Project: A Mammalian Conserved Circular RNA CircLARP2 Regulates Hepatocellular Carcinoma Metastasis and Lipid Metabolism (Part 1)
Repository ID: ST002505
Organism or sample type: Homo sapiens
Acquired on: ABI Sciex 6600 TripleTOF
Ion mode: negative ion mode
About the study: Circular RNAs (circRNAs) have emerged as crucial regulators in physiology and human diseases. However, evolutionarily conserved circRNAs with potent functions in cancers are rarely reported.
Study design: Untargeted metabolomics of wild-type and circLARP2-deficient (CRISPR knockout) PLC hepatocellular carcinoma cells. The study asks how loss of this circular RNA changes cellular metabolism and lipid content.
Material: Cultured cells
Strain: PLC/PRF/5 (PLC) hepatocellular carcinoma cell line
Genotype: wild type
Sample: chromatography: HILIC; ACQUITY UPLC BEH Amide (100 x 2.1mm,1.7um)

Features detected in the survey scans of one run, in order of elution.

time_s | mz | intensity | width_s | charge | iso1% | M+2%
782 | 1563.938 | 1.2e5 | 5 | - | - | -
783 | 655.566 | 1.3e6 | 8 | 1 | 50 | 22
783 | 628.547 | 1.0e6 | 7 | 1 | 42 | 35
783 | 1409.893 | 6.5e5 | 7 | 1 | 71 | 37
783 | 706.564 | 5.3e5 | 7 | 1 | 46 | -
783 | 652.591 | 3.9e5 | 7 | 1 | 59 | 21
783 | 916.606 | 3.2e5 | 9 | 1 | 71 | -
783 | 896.686 | 2.6e5 | 9 | 1 | 47 | -
783 | 953.595 | 2.5e5 | 7 | 1 | 76 | -
783 | 1052.623 | 1.9e5 | 7 | 1 | 65 | -
783 | 1006.621 | 1.8e5 | 5 | - | - | -
783 | 1058.640 | 1.6e5 | 14 | - | - | -
783 | 777.552 | 1.3e5 | 55 | - | - | -
783 | 1478.883 | 1.3e5 | 4 | - | - | -
783 | 852.654 | 1.3e5 | 24 | - | - | -
783 | 648.597 | 1.1e5 | 7 | - | - | -
783 | 245.984 | 9.6e4 | 13 | - | - | -
784 | 992.729 | 1.3e6 | 7 | 1 | 55 | 22
784 | 990.652 | 9.7e5 | 8 | 1 | 53 | 14
784 | 893.687 | 5.3e5 | 7 | 1 | 58 | -
784 | 946.726 | 4.8e5 | 7 | 1 | 52 | -
784 | 1618.348 | 4.7e5 | 6 | 1 | 82 | 69
784 | 984.637 | 4.6e5 | 8 | 1 | 65 | 25
784 | 855.149 | 3.9e5 | 6 | - | - | -
784 | 938.635 | 3.6e5 | 7 | 1 | 51 | -
784 | 936.583 | 3.1e5 | 5 | 1 | 64 | -
784 | 752.554 | 2.9e5 | 6 | 1 | 49 | -
784 | 1608.281 | 2.3e5 | 6 | 1 | 102 | 59
784 | 938.691 | 2.2e5 | 22 | - | - | -
784 | 1656.334 | 1.6e5 | 5 | - | - | -
784 | 720.482 | 1.6e5 | 7 | - | - | -
784 | 1660.319 | 1.4e5 | 12 | - | - | -
784 | 1448.252 | 1.3e5 | 4 | - | - | -
784 | 677.587 | 1.2e5 | 9 | - | - | -
784 | 301.918 | 1.2e5 | 19 | - | - | -
785 | 898.702 | 1.3e6 | 7 | 1 | 52 | 18
785 | 527.449 | 1.3e6 | 8 | 1 | 52 | 10
785 | 1664.354 | 1.3e6 | 5 | 1 | 106 | 58
785 | 968.653 | 5.4e5 | 7 | 1 | 63 | 41
785 | 1732.341 | 5.3e5 | 8 | 1 | 95 | 67
785 | 854.216 | 3.9e5 | 8 | 1 | 60 | -
785 | 647.617 | 2.2e5 | 11 | - | - | -
785 | 1553.259 | 1.1e5 | 5 | - | - | -
786 | 1291.867 | 4.3e5 | 7 | 1 | 93 | 32
786 | 1582.265 | 3.2e5 | 8 | 1 | 116 | 65
786 | 1737.353 | 1.8e5 | 6 | - | - | -
786 | 1363.887 | 1.3e5 | 7 | - | - | -
787 | 1638.336 | 5.2e5 | 6 | 1 | 111 | 78
787 | 1706.324 | 2.5e5 | 6 | 1 | 82 | -
787 | 1592.329 | 1.8e5 | 4 | 1 | 117 | -
787 | 1673.377 | 1.6e5 | 6 | 1 | 71 | -
787 | 886.702 | 1.3e5 | 7 | - | - | -
787 | 1556.254 | 1.2e5 | 4 | 1 | 125 | -
787 | 1651.255 | 1.1e5 | 7 | - | - | -
788 | 743.582 | 9.8e5 | 22 | 1 | 35 | -
788 | 1643.355 | 3.8e5 | 7 | 1 | 117 | 49
788 | 772.515 | 3.7e5 | 6 | 1 | 71 | -
788 | 989.655 | 2.0e5 | 13 | - | - | -
788 | 943.644 | 1.9e5 | 10 | - | - | -
788 | 867.671 | 1.8e5 | 8 | - | - | -
789 | 806.613 | 4.7e5 | 7 | 1 | 50 | -
789 | 729.617 | 4.1e5 | 8 | 1 | 55 | -
789 | 1373.849 | 3.7e5 | 7 | 1 | 53 | 63
789 | 890.593 | 3.6e5 | 8 | 1 | 47 | 29
789 | 792.593 | 3.5e5 | 7 | 1 | 51 | -
789 | 1612.320 | 3.3e5 | 5 | 1 | 90 | -
789 | 849.664 | 2.1e5 | 10 | 1 | 51 | -
789 | 1474.268 | 2.0e5 | 8 | 1 | 93 | -
789 | 814.681 | 1.7e5 | 6 | - | - | -
789 | 996.672 | 1.6e5 | 11 | - | - | -
789 | 1712.349 | 1.5e5 | 4 | - | - | -
789 | 390.376 | 1.5e5 | 11 | - | - | -
789 | 1467.834 | 1.4e5 | 8 | 1 | 83 | -
789 | 732.617 | 1.3e5 | 7 | - | - | -
789 | 233.155 | 1.3e5 | 62 | - | - | -
789 | 720.617 | 1.2e5 | 7 | - | - | -
789 | 886.616 | 1.2e5 | 7 | - | - | -
789 | 910.567 | 1.1e5 | 7 | - | - | -
790 | 920.679 | 1.3e6 | 10 | 1 | 65 | -
790 | 734.633 | 8.0e5 | 9 | 1 | 55 | 19
790 | 964.636 | 5.2e5 | 8 | 1 | 56 | -
790 | 984.739 | 5.1e5 | 8 | 1 | 63 | 27
790 | 1405.859 | 3.4e5 | 9 | 1 | 69 | -
790 | 958.620 | 2.2e5 | 6 | 1 | 52 | -
790 | 1098.732 | 2.1e5 | 7 | 1 | 80 | -
790 | 1336.214 | 2.0e5 | 4 | 1 | 92 | -
790 | 654.607 | 1.9e5 | 6 | - | - | -
790 | 690.929 | 1.7e5 | 6 | - | - | -
790 | 1617.339 | 1.4e5 | 4 | - | - | -
790 | 1441.839 | 1.3e5 | 5 | - | - | -
790 | 794.609 | 1.2e5 | 11 | - | - | -
791 | 773.656 | 8.6e5 | 8 | 1 | 62 | 14
791 | 1519.853 | 1.9e5 | 10 | 1 | 65 | -
791 | 325.185 | 1.5e5 | 14 | - | - | -
791 | 700.613 | 1.5e5 | 5 | - | - | -
792 | 732.579 | 7.9e5 | 7 | 1 | 52 | -
792 | 880.692 | 4.1e5 | 9 | 1 | 70 | -
792 | 778.568 | 3.5e5 | 6 | 1 | 59 | -
792 | 670.602 | 3.2e5 | 7 | 1 | 40 | -
792 | 703.602 | 1.6e5 | 6 | - | - | -
792 | 701.535 | 1.2e5 | 14 | - | - | -
792 | 746.497 | 1.2e5 | 4 | 1 | 57 | -
792 | 233.931 | 1.0e5 | 56 | - | - | -
792 | 934.582 | 9.8e4 | 5 | - | - | -
793 | 901.670 | 9.8e5 | 10 | 1 | 50 | 13
793 | 825.622 | 3.5e5 | 13 | 1 | 27 | -
793 | 657.563 | 2.2e5 | 6 | - | - | -
793 | 709.623 | 1.8e5 | 5 | - | - | -
793 | 988.667 | 1.5e5 | 6 | - | - | -
793 | 697.545 | 1.4e5 | 8 | 1 | 40 | -
793 | 673.484 | 1.2e5 | 56 | - | - | -
793 | 963.638 | 9.7e4 | 6 | - | - | -
794 | 890.668 | 6.4e5 | 9 | 1 | 64 | 20
794 | 1007.670 | 4.1e5 | 7 | 1 | 58 | 27
794 | 1140.704 | 3.6e5 | 4 | 1 | 56 | -
794 | 994.703 | 3.0e5 | 5 | 1 | 41 | 43
794 | 1001.653 | 1.7e5 | 8 | - | - | -
794 | 1026.711 | 1.3e5 | 5 | 1 | 90 | -
794 | 1080.728 | 1.1e5 | 5 | - | - | -
794 | 1021.720 | 1.0e5 | 4 | - | - | -
795 | 1036.756 | 1.3e6 | 7 | 1 | 58 | 20
795 | 811.674 | 9.7e5 | 9 | 1 | 59 | -
795 | 990.754 | 3.7e5 | 6 | 1 | 61 | -
795 | 1104.743 | 2.1e5 | 6 | 1 | 82 | -
795 | 1075.658 | 1.6e5 | 4 | 1 | 59 | -
795 | 789.616 | 1.6e5 | 7 | - | - | -
795 | 1088.688 | 1.3e5 | 4 | - | - | -
795 | 1156.672 | 1.1e5 | 5 | - | - | -
797 | 900.674 | 9.4e5 | 11 | - | - | -
797 | 1247.841 | 4.3e5 | 8 | 1 | 66 | 29
797 | 836.584 | 1.9e5 | 7 | 1 | 41 | -
797 | 1201.836 | 1.7e5 | 10 | 1 | 78 | -
797 | 885.712 | 1.7e5 | 10 | 1 | 69 | -
797 | 980.621 | 1.1e5 | 16 | - | - | -
797 | 946.696 | 1.0e5 | 10 | - | - | -
797 | 870.664 | 1.2e6 | 13 | - | - | -
797 | 768.594 | 1.2e6 | 8 | 1 | 53 | 15
797 | 877.706 | 5.9e5 | 7 | 1 | 43 | 14
797 | 784.625 | 2.6e5 | 10 | - | - | -
797 | 1672.368 | 2.1e5 | 6 | 1 | 98 | 47
797 | 1655.355 | 1.7e5 | 10 | 1 | 136 | 67
797 | 998.636 | 1.2e5 | 10 | - | - | -
797 | 1740.353 | 1.1e5 | 4 | 1 | 96 | -
797 | 1723.345 | 1.1e5 | 5 | 1 | 120 | -
797 | 856.631 | 1.0e5 | 7 | - | - | -
798 | 912.633 | 3.7e5 | 14 | - | - | -
798 | 997.628 | 1.1e5 | 9 | - | - | -
798 | 1645.327 | 1.0e5 | 10 | - | - | -
800 | 975.637 | 7.3e5 | 9 | 1 | 55 | 17
800 | 835.651 | 6.9e5 | 10 | 1 | 52 | 40
800 | 1646.358 | 6.6e5 | 6 | 1 | 112 | 57
800 | 894.662 | 4.7e5 | 10 | 1 | 58 | -
800 | 862.669 | 3.4e5 | 10 | 1 | 55 | -
800 | 1714.345 | 2.8e5 | 9 | 1 | 112 | 60
800 | 929.644 | 2.3e5 | 11 | 1 | 81 | -
800 | 959.661 | 2.2e5 | 10 | 1 | 77 | 41
800 | 858.627 | 2.1e5 | 16 | - | - | -
800 | 1782.329 | 1.3e5 | 6 | 1 | 79 | 68
800 | 1027.647 | 1.1e5 | 7 | - | - | -
801 | 874.657 | 4.8e5 | 18 | 1 | 57 | -
801 | 1049.643 | 4.1e5 | 10 | 1 | 70 | 19
801 | 1043.626 | 3.8e5 | 9 | 1 | 59 | 23
801 | 903.639 | 3.1e5 | 10 | 1 | 63 | 54
801 | 1168.799 | 2.9e5 | 6 | 1 | 50 | -
801 | 898.598 | 2.4e5 | 6 | 1 | 58 | 25
801 | 971.623 | 1.6e5 | 7 | - | - | -
801 | 990.602 | 1.3e5 | 7 | 1 | 57 | -
801 | 846.117 | 1.2e5 | 9 | - | - | -
802 | 1357.801 | 3.9e5 | 6 | 1 | 74 | 36
802 | 1111.611 | 2.0e5 | 9 | - | - | -
802 | 1243.806 | 2.0e5 | 6 | 1 | 77 | -
802 | 714.630 | 1.5e5 | 5 | 1 | 51 | -
802 | 1117.630 | 1.4e5 | 8 | 1 | 57 | -
802 | 1351.783 | 1.4e5 | 6 | 1 | 71 | -
802 | 1238.818 | 1.1e5 | 5 | - | - | -
802 | 834.620 | 1.0e5 | 9 | - | - | -
803 | 1274.801 | 6.4e5 | 6 | 1 | 79 | 35
803 | 1160.808 | 5.1e5 | 6 | 1 | 67 | 35
803 | 1211.796 | 4.3e5 | 7 | 1 | 71 | 58
803 | 716.623 | 3.1e5 | 11 | - | - | -
803 | 316.949 | 1.8e5 | 15 | - | - | -
803 | 1342.790 | 1.7e5 | 5 | 1 | 79 | -
803 | 378.920 | 1.6e5 | 6 | - | - | -
803 | 864.674 | 1.3e5 | 9 | - | - | -
803 | 1305.783 | 1.1e5 | 9 | - | - | -
804 | 780.594 | 5.8e5 | 8 | 1 | 57 | -
804 | 310.932 | 2.7e5 | 17 | - | - | -
804 | 1196.785 | 2.1e5 | 5 | - | - | -
805 | 696.618 | 8.1e5 | 7 | 1 | 56 | 15
805 | 620.601 | 4.8e5 | 7 | 1 | 57 | -
805 | 656.579 | 3.5e5 | 7 | - | - | -
805 | 734.595 | 2.6e5 | 6 | 1 | 50 | -
805 | 813.675 | 1.7e5 | 16 | - | - | -
805 | 888.633 | 1.7e5 | 6 | 1 | 42 | -
805 | 926.683 | 1.6e5 | 17 | - | - | -
805 | 377.274 | 1.5e5 | 36 | - | - | -
805 | 948.713 | 1.2e5 | 8 | - | - | -
806 | 683.598 | 4.2e5 | 6 | 1 | 36 | -
806 | 833.618 | 2.0e5 | 19 | - | - | -
806 | 650.611 | 2.0e5 | 6 | 1 | 53 | -
